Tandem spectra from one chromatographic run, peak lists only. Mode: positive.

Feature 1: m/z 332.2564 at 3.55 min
"m/z","int"
"58.067","172"
"60.082","86"
"68.077","86"
"80.001","86"
"85.032","499"
"86.102","86"
"98.982","86"
"105.037","86"
"111.979","86"
"118.134","86"
"135.118","259"
"159.031","999"
"173.131","86"
"332.256","172"

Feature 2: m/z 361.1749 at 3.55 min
"m/z","int"
"45.046","40"
"69.916","40"
"98.975","79"
"174.046","999"
"196.952","40"
"198.979","40"
"201.216","40"
"203.926","40"
"210.125","79"
"214.971","40"
"216.005","40"
"234.927","40"
"240.995","79"
"243.002","79"

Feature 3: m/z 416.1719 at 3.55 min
"m/z","int"
"57.073","118"
"71.089","236"
"82.033","118"
"86.098","236"
"112.042","236"
"129.058","355"
"136.062","999"
"217.090","473"
"227.947","236"
"230.074","236"
"247.105","355"
"256.975","236"
"257.981","236"
"265.117","698"

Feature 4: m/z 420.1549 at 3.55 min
"m/z","int"
"41.978","94"
"46.067","94"
"67.089","94"
"85.102","94"
"86.109","94"
"113.021","94"
"135.035","189"
"136.075","189"
"137.048","999"
"149.024","94"
"152.066","283"
"217.103","189"
"265.115","189"
"269.119","189"

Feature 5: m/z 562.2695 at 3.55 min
"m/z","int"
"77.969","188"
"137.049","188"
"152.062","376"
"161.026","188"
"179.790","188"
"180.834","188"
"196.015","188"
"199.114","188"
"210.898","188"
"223.979","376"
"237.296","188"
"274.084","188"
"457.219","999"
"475.231","753"

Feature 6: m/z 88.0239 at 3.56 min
"m/z","int"
"42.043","999"
"43.020","999"
"43.938","856"
"44.050","856"
"44.957","856"
"47.922","856"
"50.904","856"
"53.027","856"
"55.045","856"
"55.962","856"
"57.027","856"
"58.995","999"
"61.013","856"
"61.889","856"

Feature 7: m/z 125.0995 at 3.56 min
"m/z","int"
"40.010","83"
"40.925","71"
"42.036","999"
"43.037","249"
"51.929","83"
"57.069","83"
"79.061","83"
"80.050","83"
"81.071","83"
"83.997","83"
"96.073","83"
"108.052","83"
"109.080","166"
"112.012","166"

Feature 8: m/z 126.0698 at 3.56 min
"m/z","int"
"41.006","999"
"42.022","250"
"43.031","250"
"54.034","500"
"56.052","250"
"69.048","250"
"69.885","250"
"81.045","500"
"82.057","250"
"84.998","749"
"103.001","250"
"108.048","250"
"109.079","250"
"113.006","500"

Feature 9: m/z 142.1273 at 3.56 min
"m/z","int"
"40.035","156"
"41.960","156"
"44.014","365"
"54.024","182"
"55.056","999"
"56.989","182"
"58.962","182"
"68.052","365"
"71.954","182"
"83.000","365"
"86.064","182"
"89.042","182"
"100.977","547"
"111.006","365"

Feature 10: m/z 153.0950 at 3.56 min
"m/z","int"
"43.030","156"
"55.030","62"
"56.039","31"
"67.032","31"
"79.055","94"
"81.029","62"
"82.044","62"
"83.043","62"
"94.012","62"
"108.082","62"
"110.041","94"
"111.044","204"
"135.032","62"
"136.038","999"

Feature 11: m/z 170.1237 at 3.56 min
"m/z","int"
"41.039","220"
"43.019","220"
"44.013","293"
"55.055","999"
"57.070","367"
"67.054","293"
"68.053","367"
"69.072","220"
"77.042","220"
"79.056","405"
"81.074","293"
"83.089","220"
"91.059","293"
"107.086","293"

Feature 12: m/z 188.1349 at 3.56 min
"m/z","int"
"55.055","936"
"57.072","248"
"67.057","233"
"69.073","386"
"79.056","572"
"81.071","305"
"83.087","999"
"86.060","157"
"91.056","175"
"97.102","359"
"100.115","189"
"107.089","504"
"124.116","165"
"125.101","269"

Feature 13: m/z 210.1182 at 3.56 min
"m/z","int"
"41.039","29"
"42.032","86"
"53.911","29"
"55.054","57"
"57.035","29"
"59.062","999"
"60.045","29"
"79.057","86"
"83.089","86"
"86.062","57"
"88.078","57"
"97.103","57"
"106.089","114"
"168.056","57"

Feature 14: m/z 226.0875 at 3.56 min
"m/z","int"
"59.059","599"
"60.959","200"
"67.017","200"
"70.064","200"
"77.042","200"
"79.056","200"
"80.053","400"
"84.001","599"
"102.017","400"
"102.971","999"
"107.052","400"
"111.010","599"
"112.009","400"
"125.032","400"

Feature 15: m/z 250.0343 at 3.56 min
"m/z","int"
"54.983","200"
"59.056","200"
"98.064","200"
"98.978","999"
"101.062","400"
"105.976","200"
"110.036","200"
"114.075","200"
"135.035","200"
"136.067","200"
"137.082","200"
"152.066","599"
"190.007","799"
"208.073","400"

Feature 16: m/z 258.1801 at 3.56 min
"m/z","int"
"41.041","27"
"45.913","27"
"54.988","27"
"57.036","27"
"60.078","53"
"69.070","80"
"85.032","915"
"98.976","970"
"99.984","53"
"109.042","53"
"126.071","999"
"155.035","53"
"199.098","53"
"258.177","80"

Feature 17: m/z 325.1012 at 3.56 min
"m/z","int"
"85.034","28"
"96.065","28"
"97.077","28"
"98.978","110"
"99.984","55"
"100.984","28"
"126.073","28"
"129.093","28"
"155.938","55"
"174.046","999"
"198.983","138"
"216.997","55"
"223.990","55"
"242.989","166"

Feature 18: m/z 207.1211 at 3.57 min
"m/z","int"
"42.034","46"
"77.042","29"
"79.057","78"
"83.003","22"
"84.002","22"
"91.059","22"
"93.073","61"
"103.057","330"
"107.054","108"
"120.086","999"
"131.055","71"
"161.113","22"

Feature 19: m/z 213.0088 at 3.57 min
"m/z","int"
"55.014","113"
"56.967","113"
"72.946","113"
"79.057","227"
"99.988","227"
"103.057","340"
"107.057","113"
"111.078","113"
"111.985","113"
"112.921","113"
"120.084","999"
"130.967","113"
"196.089","227"
"197.108","227"

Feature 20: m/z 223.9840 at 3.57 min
"m/z","int"
"45.033","199"
"46.066","100"
"56.965","100"
"59.050","100"
"72.078","100"
"73.077","100"
"84.001","100"
"93.070","100"
"100.974","299"
"104.064","299"
"120.084","299"
"121.089","999"
"136.066","199"
"180.103","299"

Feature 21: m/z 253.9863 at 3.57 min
"m/z","int"
"44.051","333"
"56.969","333"
"59.049","666"
"60.060","333"
"73.027","333"
"98.976","333"
"103.062","333"
"110.076","333"
"112.001","333"
"119.089","333"
"125.989","999"
"127.980","333"
"148.026","333"
"152.062","333"

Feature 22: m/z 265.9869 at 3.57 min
"m/z","int"
"45.035","43"
"57.034","29"
"73.030","43"
"82.030","90"
"83.035","58"
"84.044","43"
"136.066","999"
"137.067","322"
"148.067","266"
"149.065","43"
"150.060","43"
"178.077","96"
"179.078","72"
"218.092","43"

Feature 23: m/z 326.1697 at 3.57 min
"m/z","int"
"42.036","250"
"59.061","250"
"82.034","250"
"96.066","250"
"121.072","250"
"133.977","250"
"136.069","999"
"137.048","250"
"148.061","500"
"152.062","999"
"174.049","500"
"175.043","500"
"218.000","500"
"243.993","500"

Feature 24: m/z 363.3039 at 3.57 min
"m/z","int"
"55.054","999"
"57.073","500"
"64.059","500"
"67.053","999"
"73.028","500"
"79.059","999"
"93.070","500"
"95.085","999"
"107.089","999"
"107.909","500"
"124.994","500"
"131.086","500"
"145.104","500"
"152.064","500"

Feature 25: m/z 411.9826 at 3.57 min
"m/z","int"
"59.061","500"
"96.916","500"
"102.053","500"
"112.097","500"
"119.032","500"
"148.056","500"
"151.818","500"
"162.081","500"
"180.091","500"
"200.775","500"
"236.775","500"
"269.942","500"
"273.891","500"
"293.993","999"

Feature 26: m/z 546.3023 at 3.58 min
"m/z","int"
"167.799","333"
"174.044","666"
"192.859","333"
"208.006","999"
"306.913","333"
"339.307","333"
"352.026","333"
"361.280","666"
"394.320","333"
"423.759","333"
"444.987","666"
"459.279","333"
"493.809","333"
"504.945","333"

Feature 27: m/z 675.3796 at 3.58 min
"m/z","int"
"145.920","500"
"147.991","500"
"151.865","500"
"294.116","500"
"363.940","500"
"371.137","500"
"399.275","500"
"410.911","500"
"412.003","500"
"415.353","999"
"438.297","500"
"465.978","500"
"468.943","500"
"489.960","500"

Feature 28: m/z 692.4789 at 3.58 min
"m/z","int"
"184.081","999"
"290.139","152"
"317.997","152"
"327.719","152"
"381.683","152"
"401.372","152"
"407.863","152"
"411.376","152"
"415.333","608"
"424.430","152"
"441.206","152"
"570.940","152"
"571.968","152"
"692.474","760"

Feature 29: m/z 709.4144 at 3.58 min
"m/z","int"
"170.846","500"
"197.159","500"
"218.114","500"
"240.864","500"
"256.941","500"
"279.932","500"
"291.992","500"
"313.828","500"
"375.130","500"
"395.697","500"
"415.330","500"
"516.030","999"
"664.497","999"
"692.466","999"

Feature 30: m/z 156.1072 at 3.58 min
"m/z","int"
"41.042","333"
"56.051","333"
"56.974","333"
"58.066","333"
"66.036","666"
"68.031","333"
"83.064","999"
"88.038","333"
"93.053","666"
"95.062","333"
"110.075","999"
"111.851","333"
"143.075","333"
"156.108","666"

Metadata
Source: Homo sapiens
Instrument: ABI Sciex 6600 TripleTOF
Material: breast cancer cells
Genotype: YEATS9 knockdown
Strain: MCF-7
Sample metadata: chromatography: Reversed phase; ACQUITY UPLC BEH Amide (100 x 2.1mm,1.7um); sample source: MCF-7 cell
Project: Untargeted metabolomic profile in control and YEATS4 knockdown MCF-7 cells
